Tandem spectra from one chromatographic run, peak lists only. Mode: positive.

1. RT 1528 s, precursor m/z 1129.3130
{"mass_to_charge": [149.045, 221.084, 225.043, 239.095, 281.050, 282.050, 285.009, 299.061, 341.018, 342.018, 355.069, 356.070, 359.028, 360.028], "ab": [0.800, 1.000, 0.643, 0.356, 0.689, 0.234, 0.406, 0.713, 0.654, 0.261, 0.854, 0.371, 0.629, 0.289]}

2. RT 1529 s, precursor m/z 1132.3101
{"mass_to_charge": [149.045, 221.084, 225.043, 281.050, 283.048, 285.009, 299.061, 341.018, 343.015, 355.070, 356.070, 357.067, 359.028, 361.026], "ab": [1.000, 0.971, 0.724, 0.643, 0.365, 0.433, 0.587, 0.481, 0.417, 0.695, 0.490, 0.557, 0.465, 0.405]}

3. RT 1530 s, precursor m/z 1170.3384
{"mass_to_charge": [1027.152, 1123.649, 1130.757, 1131.861, 1135.686, 1155.291], "ab": [0.216, 0.277, 1.000, 0.235, 0.606, 0.507]}

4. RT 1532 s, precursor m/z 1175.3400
{"mass_to_charge": [281.015, 282.019, 340.959, 355.075, 356.161, 415.090, 429.127, 430.150, 504.253, 591.566, 952.970, 1090.420, 1117.008, 1156.419], "ab": [0.601, 0.207, 0.203, 1.000, 0.299, 0.202, 0.627, 0.264, 0.174, 0.208, 0.171, 0.182, 0.215, 0.266]}

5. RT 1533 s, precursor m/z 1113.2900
{"mass_to_charge": [669.492, 777.035, 983.256, 1025.137, 1053.882, 1069.775, 1075.266, 1076.077, 1077.968, 1083.584, 1093.693, 1094.839, 1095.490, 1096.168], "ab": [0.219, 0.205, 0.255, 0.196, 0.364, 0.251, 0.585, 1.000, 0.291, 0.211, 0.291, 0.404, 0.415, 0.418]}

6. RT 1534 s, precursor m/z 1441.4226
{"mass_to_charge": [355.093, 356.090, 371.142, 429.194, 430.136, 431.077, 445.123, 446.170, 447.146, 503.221, 1335.247, 1353.624, 1354.266, 1423.175], "ab": [1.000, 0.270, 0.574, 0.785, 0.397, 0.252, 0.522, 0.275, 0.242, 0.240, 0.556, 0.298, 0.374, 0.426]}

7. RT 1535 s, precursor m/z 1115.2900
{"mass_to_charge": [163.163, 165.853, 192.896, 193.815, 197.209, 288.102, 464.693, 464.830, 595.257, 648.813, 667.259, 756.582, 916.636, 1051.803], "ab": [0.894, 0.823, 0.697, 0.806, 0.938, 0.850, 0.871, 0.955, 1.000, 0.930, 0.943, 0.706, 0.966, 0.782]}

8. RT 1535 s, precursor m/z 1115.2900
{"mass_to_charge": [355.139, 863.815, 940.813, 953.070, 1027.095, 1030.159, 1030.990, 1055.883, 1057.070, 1075.126, 1075.933, 1078.028, 1096.990, 1097.946], "ab": [0.174, 0.221, 0.201, 0.217, 0.268, 0.206, 0.175, 0.306, 0.234, 0.298, 0.185, 0.224, 1.000, 0.458]}

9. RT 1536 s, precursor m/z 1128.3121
{"mass_to_charge": [149.045, 221.084, 225.043, 239.095, 281.050, 282.051, 285.009, 299.062, 341.018, 342.017, 355.069, 356.069, 359.028, 360.027], "ab": [0.829, 1.000, 0.744, 0.261, 0.690, 0.263, 0.537, 0.649, 0.683, 0.286, 0.876, 0.391, 0.678, 0.314]}

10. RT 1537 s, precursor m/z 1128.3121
{"mass_to_charge": [149.045, 221.084, 225.042, 239.094, 266.999, 281.050, 285.009, 299.061, 341.017, 355.069, 359.027, 400.984, 415.036, 429.088], "ab": [0.636, 0.818, 0.560, 0.325, 0.168, 0.625, 0.419, 0.539, 0.643, 1.000, 0.632, 0.212, 0.287, 0.169]}

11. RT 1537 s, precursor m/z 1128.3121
{"mass_to_charge": [267.044, 281.053, 285.054, 295.093, 299.019, 325.098, 341.055, 355.073, 358.977, 369.210, 429.039, 503.067, 577.087, 1111.290], "ab": [0.073, 0.234, 0.034, 0.048, 0.049, 0.077, 0.239, 0.834, 0.057, 0.045, 1.000, 0.291, 0.075, 0.169]}

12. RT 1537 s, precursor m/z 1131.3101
{"mass_to_charge": [149.045, 221.084, 225.043, 239.095, 281.050, 285.009, 299.061, 341.018, 342.017, 355.069, 356.070, 357.066, 359.028, 360.027], "ab": [0.865, 1.000, 0.618, 0.355, 0.676, 0.395, 0.585, 0.497, 0.345, 0.840, 0.448, 0.311, 0.491, 0.318]}

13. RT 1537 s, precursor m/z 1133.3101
{"mass_to_charge": [149.045, 221.084, 222.085, 223.081, 225.043, 281.050, 283.048, 299.062, 300.063, 301.059, 343.015, 355.069, 356.069, 357.067], "ab": [0.961, 1.000, 0.471, 0.570, 0.744, 0.662, 0.424, 0.476, 0.396, 0.439, 0.404, 0.485, 0.495, 0.494]}

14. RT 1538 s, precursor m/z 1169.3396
{"mass_to_charge": [1034.234, 1110.051, 1111.881, 1113.145, 1114.408, 1116.477, 1120.793, 1131.623, 1140.719, 1146.590, 1150.890, 1152.728, 1159.843, 1162.720], "ab": [0.488, 0.654, 0.722, 0.620, 0.703, 0.865, 0.545, 0.350, 0.360, 0.551, 0.696, 0.440, 1.000, 0.408]}

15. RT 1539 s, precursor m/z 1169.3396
{"mass_to_charge": [761.483, 870.003, 953.223, 956.124, 1000.273, 1060.557, 1118.945, 1124.173, 1125.358, 1131.558, 1133.757, 1139.989, 1146.688, 1151.491], "ab": [0.380, 0.724, 0.330, 0.331, 0.354, 0.508, 0.300, 0.414, 0.304, 0.472, 1.000, 0.442, 0.318, 0.909]}

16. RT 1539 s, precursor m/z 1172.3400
{"mass_to_charge": [357.990, 479.469, 497.680, 713.807, 1001.778, 1085.323, 1098.367, 1120.752, 1124.669, 1137.687, 1144.412, 1149.111, 1150.818, 1154.211], "ab": [0.346, 0.316, 0.410, 0.226, 0.227, 0.185, 0.369, 0.799, 0.692, 0.719, 0.528, 1.000, 0.453, 0.172]}

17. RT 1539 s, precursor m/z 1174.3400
{"mass_to_charge": [281.127, 355.141, 415.077, 429.225, 631.629, 1086.414, 1089.792, 1114.146, 1115.042, 1131.331, 1135.193, 1138.704, 1155.339, 1157.192], "ab": [0.454, 1.000, 0.622, 0.645, 0.423, 0.992, 0.451, 0.660, 0.527, 0.561, 0.565, 0.415, 0.539, 0.659]}

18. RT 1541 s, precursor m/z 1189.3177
{"mass_to_charge": [281.058, 282.036, 299.064, 341.063, 342.046, 355.088, 356.073, 357.123, 429.112, 430.080, 431.071, 503.097, 504.143, 505.159], "ab": [0.474, 0.143, 0.141, 0.234, 0.128, 0.686, 0.274, 0.240, 1.000, 0.600, 0.422, 0.412, 0.317, 0.276]}

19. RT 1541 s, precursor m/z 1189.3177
{"mass_to_charge": [266.923, 281.087, 282.046, 299.047, 325.119, 341.145, 342.115, 355.121, 356.112, 359.015, 429.120, 430.118, 503.149, 504.127], "ab": [0.098, 0.398, 0.147, 0.122, 0.131, 0.320, 0.134, 0.740, 0.344, 0.129, 1.000, 0.608, 0.529, 0.325]}

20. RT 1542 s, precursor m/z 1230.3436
{"mass_to_charge": [918.715, 939.983, 972.413, 1003.619, 1150.774, 1154.534, 1157.292, 1172.291, 1173.700, 1175.639, 1195.111, 1206.613, 1213.115, 1214.088], "ab": [0.356, 0.340, 0.335, 0.303, 0.304, 0.305, 0.750, 0.570, 0.489, 0.401, 0.651, 0.634, 1.000, 0.351]}

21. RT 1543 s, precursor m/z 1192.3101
{"mass_to_charge": [281.159, 282.116, 341.113, 343.046, 355.144, 356.125, 357.066, 429.133, 430.180, 431.123, 432.073, 504.125, 505.148, 506.210], "ab": [0.481, 0.236, 0.268, 0.215, 0.582, 0.392, 0.509, 0.696, 0.590, 1.000, 0.301, 0.338, 0.534, 0.272]}

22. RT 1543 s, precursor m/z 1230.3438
{"mass_to_charge": [814.498, 904.679, 935.345, 940.688, 1029.023, 1058.092, 1128.088, 1170.016, 1172.663, 1177.083, 1178.165, 1186.207, 1212.229, 1213.285], "ab": [0.327, 0.277, 0.344, 0.310, 0.279, 0.616, 0.476, 0.308, 0.462, 0.379, 0.530, 0.353, 1.000, 0.775]}

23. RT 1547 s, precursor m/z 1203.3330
{"mass_to_charge": [149.045, 221.084, 225.043, 239.094, 281.051, 282.050, 285.009, 299.061, 300.063, 341.017, 342.018, 355.070, 359.028, 415.037], "ab": [0.940, 1.000, 0.811, 0.444, 0.778, 0.255, 0.474, 0.893, 0.240, 0.632, 0.244, 0.661, 0.561, 0.246]}

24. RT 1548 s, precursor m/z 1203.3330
{"mass_to_charge": [281.054, 282.037, 299.059, 341.031, 355.087, 356.078, 357.070, 429.097, 430.090, 431.082, 503.129, 504.138, 505.099, 1187.196], "ab": [0.446, 0.139, 0.134, 0.300, 0.778, 0.316, 0.240, 1.000, 0.527, 0.447, 0.461, 0.273, 0.309, 0.299]}

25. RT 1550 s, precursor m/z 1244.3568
{"mass_to_charge": [868.087, 1111.275, 1202.607, 1225.976, 1227.076, 1236.810, 1244.347], "ab": [0.253, 0.209, 0.344, 0.048, 0.137, 0.293, 1.000]}

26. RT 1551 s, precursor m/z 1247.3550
{"mass_to_charge": [596.526, 609.595, 847.182, 986.869, 1159.063, 1191.655, 1193.535, 1194.288, 1199.707, 1202.760, 1216.621, 1229.063, 1233.748, 1237.952], "ab": [0.459, 0.211, 0.294, 0.665, 1.000, 0.182, 0.452, 0.225, 0.446, 0.518, 0.464, 0.413, 0.575, 0.444]}

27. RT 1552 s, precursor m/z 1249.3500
{"mass_to_charge": [281.062, 355.133, 356.017, 429.140, 504.163, 627.934, 729.125, 951.100, 1161.165, 1168.133, 1192.948, 1211.769, 1220.586, 1235.672], "ab": [0.534, 1.000, 0.356, 0.582, 0.400, 0.235, 0.264, 0.263, 0.445, 0.235, 0.256, 0.357, 0.525, 0.227]}

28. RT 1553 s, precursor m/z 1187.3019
{"mass_to_charge": [281.140, 429.170, 503.206, 839.586, 1074.109, 1100.194, 1103.477, 1127.330, 1128.134, 1129.978, 1145.418, 1147.992, 1170.083, 1170.914], "ab": [0.119, 0.271, 0.146, 0.143, 0.141, 0.222, 0.174, 0.250, 0.238, 0.143, 0.216, 0.164, 1.000, 0.404]}

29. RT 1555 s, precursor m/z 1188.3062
{"mass_to_charge": [368.337, 416.424, 675.584, 851.355, 941.987, 1102.474, 1129.330, 1144.086, 1146.028, 1154.603, 1157.609, 1159.603, 1172.192, 1172.999], "ab": [0.129, 0.175, 0.155, 0.125, 0.127, 0.201, 0.118, 0.320, 0.118, 0.124, 0.334, 0.138, 1.000, 0.241]}

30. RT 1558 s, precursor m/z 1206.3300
{"mass_to_charge": [281.035, 282.067, 340.998, 355.062, 356.117, 357.087, 429.111, 430.114, 431.092, 432.086, 503.081, 504.106, 505.123, 1189.287], "ab": [0.422, 0.272, 0.246, 0.598, 0.476, 0.463, 0.777, 0.741, 1.000, 0.350, 0.349, 0.321, 0.514, 0.513]}

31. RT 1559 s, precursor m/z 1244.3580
{"mass_to_charge": [775.751, 884.994, 889.429, 967.323, 1012.468, 1129.271, 1143.885, 1191.919, 1202.979, 1207.402, 1208.805, 1213.888, 1219.486, 1235.808], "ab": [0.761, 0.333, 0.519, 0.290, 0.319, 0.540, 0.340, 0.311, 0.694, 0.394, 0.576, 0.334, 1.000, 0.422]}

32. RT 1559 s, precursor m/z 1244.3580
{"mass_to_charge": [866.028, 912.495, 926.136, 1053.655, 1112.193, 1123.434, 1158.976, 1201.489, 1209.554, 1216.866, 1225.844, 1227.178, 1232.556, 1234.628], "ab": [0.353, 0.282, 0.214, 0.290, 0.206, 0.253, 0.525, 0.271, 1.000, 0.413, 0.300, 0.255, 0.271, 0.271]}

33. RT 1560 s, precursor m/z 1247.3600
{"mass_to_charge": [602.820, 701.542, 710.619, 868.264, 973.876, 1126.667, 1162.478, 1196.579, 1199.543, 1224.161, 1229.802, 1231.055, 1232.907, 1237.810], "ab": [0.440, 0.579, 0.611, 0.269, 0.270, 0.367, 1.000, 0.525, 0.285, 0.464, 0.861, 0.284, 0.293, 0.291]}

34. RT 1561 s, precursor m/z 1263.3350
{"mass_to_charge": [281.063, 282.049, 283.073, 341.066, 342.177, 355.085, 356.104, 357.161, 429.097, 430.092, 431.135, 503.145, 504.159, 505.141], "ab": [0.348, 0.140, 0.097, 0.259, 0.124, 1.000, 0.386, 0.229, 0.763, 0.345, 0.283, 0.357, 0.230, 0.158]}

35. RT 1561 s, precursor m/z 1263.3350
{"mass_to_charge": [266.975, 281.032, 281.996, 325.005, 341.006, 342.022, 355.085, 356.073, 359.017, 415.096, 429.081, 430.063, 503.136, 504.094], "ab": [0.079, 0.452, 0.142, 0.128, 0.371, 0.099, 1.000, 0.365, 0.098, 0.085, 0.930, 0.482, 0.526, 0.308]}

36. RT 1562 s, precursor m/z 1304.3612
{"mass_to_charge": [927.042, 986.821, 1014.961, 1016.955, 1084.619, 1203.956, 1245.374, 1247.724, 1269.425, 1275.036, 1286.496, 1287.246, 1287.998, 1292.619], "ab": [0.316, 0.226, 0.327, 0.268, 0.349, 0.498, 0.421, 0.228, 0.563, 0.232, 0.835, 0.380, 1.000, 0.261]}

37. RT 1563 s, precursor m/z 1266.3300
{"mass_to_charge": [281.018, 282.116, 341.113, 342.052, 343.129, 355.035, 356.042, 357.102, 428.998, 430.042, 431.185, 503.089, 504.119, 505.105], "ab": [0.346, 0.214, 0.333, 0.233, 0.234, 1.000, 0.668, 0.820, 0.612, 0.565, 0.629, 0.366, 0.425, 0.481]}

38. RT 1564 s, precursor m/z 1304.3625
{"mass_to_charge": [851.826, 1064.951, 1073.769, 1219.920, 1241.955, 1243.653, 1244.973, 1245.904, 1264.760, 1266.521, 1274.848, 1275.843, 1286.004, 1287.058], "ab": [0.144, 0.164, 0.204, 0.270, 0.121, 0.132, 0.127, 0.335, 0.188, 0.196, 0.158, 0.132, 1.000, 0.386]}

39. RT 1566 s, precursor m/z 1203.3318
{"mass_to_charge": [281.088, 325.031, 341.018, 355.048, 356.077, 357.062, 429.065, 430.064, 431.100, 503.242, 504.150, 505.138, 1186.030, 1187.232], "ab": [0.391, 0.183, 0.412, 0.974, 0.469, 0.263, 1.000, 0.495, 0.497, 0.512, 0.317, 0.339, 0.213, 0.507]}

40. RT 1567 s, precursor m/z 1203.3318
{"mass_to_charge": [281.033, 282.161, 299.067, 325.080, 341.062, 342.090, 355.029, 356.141, 429.107, 430.140, 503.163, 504.129, 1185.098, 1186.272], "ab": [0.317, 0.109, 0.096, 0.098, 0.165, 0.106, 0.610, 0.282, 1.000, 0.460, 0.483, 0.370, 0.076, 0.233]}

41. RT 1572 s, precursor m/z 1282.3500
{"mass_to_charge": [280.992, 355.123, 356.135, 357.129, 358.194, 429.212, 430.138, 431.110, 432.131, 433.179, 504.202, 505.173, 506.232, 1265.409], "ab": [0.332, 0.766, 0.515, 0.982, 0.381, 0.486, 0.592, 1.000, 0.571, 0.378, 0.341, 0.434, 0.440, 0.461]}

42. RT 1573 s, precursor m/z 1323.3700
{"mass_to_charge": [281.097, 341.154, 355.112, 356.155, 429.202, 430.099, 503.269, 504.117, 975.624, 1101.369, 1264.494, 1274.562, 1287.447, 1305.497], "ab": [0.328, 0.364, 1.000, 0.673, 0.538, 0.296, 0.573, 0.321, 0.490, 0.439, 0.299, 0.333, 0.483, 0.949]}

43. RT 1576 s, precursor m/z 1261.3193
{"mass_to_charge": [1125.264, 1145.289, 1161.193, 1173.409, 1198.315, 1200.964, 1203.603, 1205.597, 1217.922, 1225.243, 1226.041, 1231.691, 1242.985, 1244.085], "ab": [0.190, 0.092, 0.108, 0.131, 0.151, 0.141, 0.192, 0.135, 0.200, 0.195, 0.166, 0.104, 1.000, 0.520]}

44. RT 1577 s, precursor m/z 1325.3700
{"mass_to_charge": [281.128, 925.523, 1068.221, 1218.499, 1237.054, 1238.111, 1263.846, 1265.109, 1267.741, 1292.529, 1307.384, 1308.201, 1310.814, 1312.619], "ab": [0.168, 0.246, 0.234, 0.172, 0.433, 0.222, 0.196, 0.354, 0.318, 0.250, 1.000, 0.215, 0.267, 0.181]}

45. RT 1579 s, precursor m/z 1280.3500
{"mass_to_charge": [281.122, 355.153, 356.174, 357.092, 429.145, 430.197, 431.104, 432.045, 503.153, 504.314, 505.299, 506.227, 1261.843, 1263.509], "ab": [0.555, 0.952, 0.536, 0.930, 0.949, 0.761, 1.000, 0.348, 0.596, 0.352, 0.502, 0.301, 0.338, 0.343]}

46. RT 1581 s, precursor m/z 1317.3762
{"mass_to_charge": [699.529, 741.891, 861.780, 913.679, 1012.040, 1215.168, 1258.377, 1259.759, 1269.024, 1274.692, 1282.357, 1300.331, 1301.044, 1317.362], "ab": [0.131, 0.163, 0.140, 0.179, 0.147, 0.142, 0.227, 0.210, 0.160, 0.154, 0.460, 1.000, 0.161, 0.378]}

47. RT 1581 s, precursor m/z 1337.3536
{"mass_to_charge": [281.001, 324.969, 340.970, 343.067, 355.084, 356.059, 357.096, 415.056, 429.068, 430.095, 431.033, 503.130, 504.095, 505.066], "ab": [0.305, 0.206, 0.352, 0.147, 0.970, 0.434, 0.264, 0.109, 1.000, 0.428, 0.335, 0.350, 0.265, 0.218]}

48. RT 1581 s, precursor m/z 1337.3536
{"mass_to_charge": [281.018, 282.074, 299.055, 325.005, 340.987, 342.068, 355.047, 356.103, 359.003, 429.126, 430.162, 502.979, 504.098, 1318.499], "ab": [0.299, 0.061, 0.058, 0.156, 0.405, 0.173, 0.971, 0.328, 0.102, 1.000, 0.456, 0.469, 0.177, 0.065]}

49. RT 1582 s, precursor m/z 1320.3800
{"mass_to_charge": [623.576, 892.276, 935.745, 941.310, 1133.108, 1148.565, 1149.183, 1156.899, 1172.208, 1258.397, 1260.439, 1263.177, 1284.517, 1302.358], "ab": [0.208, 0.250, 0.182, 0.193, 0.422, 0.169, 0.172, 0.173, 0.169, 0.311, 0.619, 0.446, 0.547, 1.000]}

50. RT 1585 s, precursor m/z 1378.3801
{"mass_to_charge": [1025.610, 1035.436, 1137.797, 1173.841, 1251.104, 1279.149, 1294.523, 1319.261, 1323.287, 1334.686, 1335.596, 1343.054, 1360.987, 1361.987], "ab": [0.158, 0.241, 0.222, 0.189, 0.179, 0.173, 0.207, 0.889, 0.174, 0.204, 0.358, 0.387, 1.000, 0.566]}

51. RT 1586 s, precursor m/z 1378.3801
{"mass_to_charge": [1236.017, 1278.439, 1293.097, 1293.896, 1304.535, 1318.117, 1319.240, 1320.108, 1332.487, 1334.590, 1340.232, 1341.772, 1360.225, 1361.123], "ab": [0.117, 0.117, 0.172, 0.092, 0.111, 0.462, 0.129, 0.172, 0.093, 0.093, 0.127, 0.181, 1.000, 0.194]}

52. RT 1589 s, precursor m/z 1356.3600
{"mass_to_charge": [281.064, 342.952, 355.126, 356.116, 357.166, 358.171, 429.117, 430.095, 431.090, 432.049, 433.142, 504.142, 505.163, 506.165], "ab": [0.302, 0.380, 0.794, 0.584, 0.792, 0.511, 0.722, 0.749, 1.000, 0.480, 0.428, 0.320, 0.585, 0.347]}

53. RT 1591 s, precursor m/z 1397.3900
{"mass_to_charge": [355.151, 357.159, 429.153, 653.705, 697.759, 703.433, 793.599, 1185.875, 1267.774, 1307.581, 1347.586, 1351.047, 1352.742, 1361.295], "ab": [0.383, 0.367, 0.586, 0.539, 0.446, 0.362, 0.527, 0.374, 1.000, 0.542, 0.385, 0.646, 0.362, 0.433]}

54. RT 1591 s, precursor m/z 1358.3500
{"mass_to_charge": [343.179, 355.028, 356.164, 357.048, 357.958, 359.042, 429.063, 430.263, 431.154, 432.155, 433.168, 505.097, 506.150, 1358.332], "ab": [0.006, 0.010, 0.008, 0.022, 0.008, 0.008, 0.007, 0.007, 0.015, 0.009, 0.012, 0.007, 0.011, 1.000]}

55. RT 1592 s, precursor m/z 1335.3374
{"mass_to_charge": [1034.892, 1121.272, 1192.001, 1204.571, 1247.443, 1250.390, 1274.918, 1275.736, 1289.375, 1291.147, 1299.308, 1300.022, 1316.813, 1317.594], "ab": [0.249, 0.255, 0.249, 0.260, 0.296, 0.575, 0.243, 0.482, 0.284, 0.528, 0.317, 0.262, 0.519, 1.000]}

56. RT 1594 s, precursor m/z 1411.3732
{"mass_to_charge": [324.981, 341.084, 341.988, 342.979, 355.060, 356.062, 357.039, 358.998, 429.065, 430.110, 431.099, 503.089, 504.092, 505.148], "ab": [0.187, 0.384, 0.142, 0.107, 0.853, 0.281, 0.178, 0.096, 1.000, 0.401, 0.333, 0.356, 0.245, 0.183]}

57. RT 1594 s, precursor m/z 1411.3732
{"mass_to_charge": [325.079, 327.018, 341.040, 342.049, 355.127, 356.063, 359.082, 369.182, 415.071, 429.154, 430.134, 503.156, 504.177, 577.260], "ab": [0.136, 0.045, 0.345, 0.075, 0.847, 0.241, 0.064, 0.050, 0.089, 1.000, 0.368, 0.453, 0.200, 0.058]}

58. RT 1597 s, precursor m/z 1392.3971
{"mass_to_charge": [1037.594, 1265.033, 1293.317, 1306.424, 1334.814, 1337.402, 1338.725, 1350.358, 1352.812, 1353.795, 1357.318, 1358.837, 1376.165, 1377.142], "ab": [0.149, 0.141, 0.179, 0.158, 0.146, 0.213, 0.141, 0.178, 0.144, 0.180, 0.150, 0.351, 1.000, 0.340]}

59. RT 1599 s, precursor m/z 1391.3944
{"mass_to_charge": [1074.473, 1150.407, 1261.982, 1307.029, 1327.253, 1329.838, 1332.335, 1333.031, 1345.190, 1345.958, 1348.312, 1356.231, 1374.082, 1375.131], "ab": [0.267, 0.165, 0.242, 0.272, 0.473, 0.484, 0.363, 0.305, 0.589, 0.232, 0.255, 0.165, 0.993, 1.000]}

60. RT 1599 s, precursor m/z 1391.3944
{"mass_to_charge": [1303.532, 1305.842, 1326.229, 1328.416, 1330.207, 1331.192, 1332.125, 1333.522, 1348.019, 1354.306, 1355.264, 1356.014, 1373.164, 1374.021], "ab": [0.225, 0.287, 0.328, 0.157, 0.125, 0.245, 0.372, 0.132, 0.198, 0.146, 0.318, 0.202, 1.000, 0.753]}

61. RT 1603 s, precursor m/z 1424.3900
{"mass_to_charge": [325.035, 327.075, 341.016, 355.042, 359.102, 369.179, 415.160, 429.095, 503.132, 577.075], "ab": [0.103, 0.043, 0.264, 0.648, 0.070, 0.052, 0.070, 1.000, 0.510, 0.052]}

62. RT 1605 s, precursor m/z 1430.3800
{"mass_to_charge": [355.129, 356.197, 357.167, 358.137, 359.167, 429.223, 430.187, 431.165, 432.163, 433.144, 503.330, 504.193, 505.233, 506.270], "ab": [0.633, 0.613, 0.692, 0.325, 0.355, 0.552, 0.633, 1.000, 0.402, 0.311, 0.321, 0.360, 0.621, 0.393]}

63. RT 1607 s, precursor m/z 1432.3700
{"mass_to_charge": [341.102, 343.115, 356.175, 357.108, 358.168, 429.199, 430.159, 431.116, 432.188, 433.278, 505.143, 506.169, 507.247, 1415.268], "ab": [0.321, 0.479, 0.595, 1.000, 0.503, 0.735, 0.434, 0.952, 0.702, 0.563, 0.560, 0.339, 0.572, 0.313]}

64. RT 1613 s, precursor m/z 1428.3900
{"mass_to_charge": [341.093, 342.203, 343.093, 355.066, 356.122, 357.131, 429.155, 430.178, 431.156, 503.116, 504.228, 505.143, 506.317, 1411.399], "ab": [0.428, 0.328, 0.268, 1.000, 0.517, 0.607, 0.845, 0.751, 0.960, 0.519, 0.620, 0.479, 0.231, 0.428]}

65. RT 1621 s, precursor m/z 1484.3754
{"mass_to_charge": [838.999, 1374.133, 1386.928, 1400.457, 1414.056, 1430.384, 1441.308, 1447.621, 1450.465, 1452.411, 1466.415, 1467.426, 1468.369, 1471.021], "ab": [0.340, 0.307, 0.372, 0.390, 0.287, 0.493, 0.619, 0.380, 0.776, 0.348, 0.343, 0.760, 1.000, 0.292]}

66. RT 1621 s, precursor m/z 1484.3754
{"mass_to_charge": [503.086, 841.987, 1077.948, 1082.339, 1420.161, 1440.997, 1448.520, 1450.119, 1451.188, 1452.094, 1453.376, 1466.165, 1467.076, 1480.631], "ab": [0.302, 0.293, 0.268, 0.276, 0.262, 0.272, 0.252, 0.394, 0.885, 0.272, 0.274, 1.000, 0.508, 0.267]}

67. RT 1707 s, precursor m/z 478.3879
{"mass_to_charge": [391.229, 393.297, 418.224, 419.163, 420.333, 421.196, 433.404, 442.342, 443.255, 459.406, 460.368, 461.268, 469.413, 478.388], "ab": [0.086, 0.068, 0.147, 0.201, 0.157, 0.120, 0.073, 0.075, 0.131, 0.130, 0.421, 0.542, 0.071, 1.000]}

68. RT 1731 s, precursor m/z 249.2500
{"mass_to_charge": [132.144, 231.155], "ab": [1.000, 0.111]}

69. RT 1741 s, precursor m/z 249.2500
{"mass_to_charge": [118.111, 132.118, 231.143], "ab": [0.284, 1.000, 0.107]}

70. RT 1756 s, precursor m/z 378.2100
{"mass_to_charge": [97.065, 99.043, 109.101, 111.060, 129.026, 133.087, 136.997, 158.964, 223.250, 274.254, 317.148, 360.218, 360.262, 360.295], "ab": [0.893, 1.000, 0.526, 0.474, 0.470, 0.695, 0.630, 0.496, 0.627, 0.568, 0.628, 0.873, 0.661, 0.676]}

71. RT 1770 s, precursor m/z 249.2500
{"mass_to_charge": [118.121, 132.118, 231.119], "ab": [0.275, 1.000, 0.110]}

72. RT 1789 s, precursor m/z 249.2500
{"mass_to_charge": [132.131, 231.153], "ab": [1.000, 0.130]}

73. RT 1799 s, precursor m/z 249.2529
{"mass_to_charge": [118.151, 132.137, 231.175], "ab": [0.314, 1.000, 0.108]}

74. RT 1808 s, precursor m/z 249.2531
{"mass_to_charge": [118.085, 132.098, 231.118], "ab": [0.309, 1.000, 0.121]}

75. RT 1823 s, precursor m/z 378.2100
{"mass_to_charge": [99.103, 101.126, 111.096, 115.071, 157.112, 195.131, 248.217, 293.173, 318.323, 319.328, 320.226, 343.212, 360.267, 361.258], "ab": [0.166, 0.140, 0.110, 0.194, 0.131, 0.094, 0.121, 0.139, 0.369, 0.256, 0.165, 0.099, 1.000, 0.473]}

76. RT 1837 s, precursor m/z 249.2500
{"mass_to_charge": [118.118, 132.071, 231.108], "ab": [0.283, 1.000, 0.122]}

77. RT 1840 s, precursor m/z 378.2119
{"mass_to_charge": [97.064, 99.044, 115.075, 123.081, 137.133, 141.090, 158.827, 163.151, 185.784, 304.731, 317.145, 318.210, 360.255, 375.775], "ab": [0.811, 1.000, 0.783, 0.868, 0.540, 0.707, 0.544, 0.497, 0.513, 0.542, 0.754, 0.624, 0.877, 0.577]}

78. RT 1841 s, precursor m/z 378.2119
{"mass_to_charge": [97.130, 99.096, 113.108, 115.092, 195.247, 248.145, 290.220, 317.223, 318.262, 319.239, 320.125, 342.287, 360.179, 361.294], "ab": [0.116, 0.104, 0.083, 0.088, 0.089, 0.124, 0.111, 0.095, 0.282, 0.211, 0.116, 0.103, 1.000, 0.525]}

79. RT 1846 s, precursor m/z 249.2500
{"mass_to_charge": [118.137, 132.148, 231.176], "ab": [0.297, 1.000, 0.117]}

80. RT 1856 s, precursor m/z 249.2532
{"mass_to_charge": [118.154, 132.166, 189.233, 231.177], "ab": [0.309, 1.000, 0.035, 0.106]}

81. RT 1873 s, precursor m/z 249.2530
{"mass_to_charge": [118.100, 132.137, 231.178], "ab": [0.317, 1.000, 0.108]}

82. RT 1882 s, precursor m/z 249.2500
{"mass_to_charge": [118.102, 132.150, 231.166], "ab": [0.285, 1.000, 0.105]}

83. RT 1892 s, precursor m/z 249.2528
{"mass_to_charge": [118.117, 132.084, 231.181], "ab": [0.322, 1.000, 0.108]}

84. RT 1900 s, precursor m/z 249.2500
{"mass_to_charge": [132.127, 231.178], "ab": [1.000, 0.139]}

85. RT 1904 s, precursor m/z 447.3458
{"mass_to_charge": [85.102, 99.103, 100.062, 141.126, 142.142, 289.067, 290.099, 307.164, 308.144, 388.017, 429.373, 430.289, 431.202, 447.351], "ab": [0.284, 0.250, 0.087, 0.938, 0.436, 0.647, 1.000, 0.157, 0.338, 0.116, 0.075, 0.210, 0.228, 0.784]}

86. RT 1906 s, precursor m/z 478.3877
{"mass_to_charge": [390.315, 391.371, 393.204, 405.356, 415.197, 418.255, 419.260, 420.247, 421.311, 433.472, 435.294, 443.315, 460.548, 461.357], "ab": [0.113, 0.151, 0.127, 0.131, 0.124, 0.433, 0.517, 0.280, 0.335, 0.187, 0.197, 0.372, 1.000, 0.948]}

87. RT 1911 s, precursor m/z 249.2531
{"mass_to_charge": [118.141, 132.152, 231.241], "ab": [0.316, 1.000, 0.107]}

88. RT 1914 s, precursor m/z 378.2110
{"mass_to_charge": [97.064, 115.075, 123.080, 129.972, 140.130, 141.090, 173.790, 181.152, 319.184, 360.119, 360.193, 360.267], "ab": [0.731, 0.555, 1.000, 0.604, 0.722, 0.809, 0.574, 0.555, 0.636, 0.803, 0.927, 0.919]}

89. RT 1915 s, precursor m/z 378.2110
{"mass_to_charge": [97.046, 99.040, 115.083, 157.136, 195.165, 248.181, 290.264, 318.164, 319.175, 320.251, 334.196, 343.088, 360.278, 361.269], "ab": [0.184, 0.212, 0.128, 0.157, 0.133, 0.175, 0.144, 0.432, 0.311, 0.158, 0.134, 0.191, 1.000, 0.700]}

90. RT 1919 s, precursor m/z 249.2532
{"mass_to_charge": [118.062, 132.114, 231.147], "ab": [0.273, 1.000, 0.103]}

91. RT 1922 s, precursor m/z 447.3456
{"mass_to_charge": [85.087, 86.099, 99.120, 100.109, 141.113, 142.159, 148.989, 289.076, 290.167, 307.130, 308.178, 413.231, 430.346, 431.298], "ab": [0.295, 0.084, 0.223, 0.088, 0.899, 0.448, 0.088, 0.631, 1.000, 0.230, 0.298, 0.092, 0.181, 0.203]}

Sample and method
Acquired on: LTQ Velos ETD
Run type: blank
Method: LC-MS/MS lipidomics, positive mode
Study: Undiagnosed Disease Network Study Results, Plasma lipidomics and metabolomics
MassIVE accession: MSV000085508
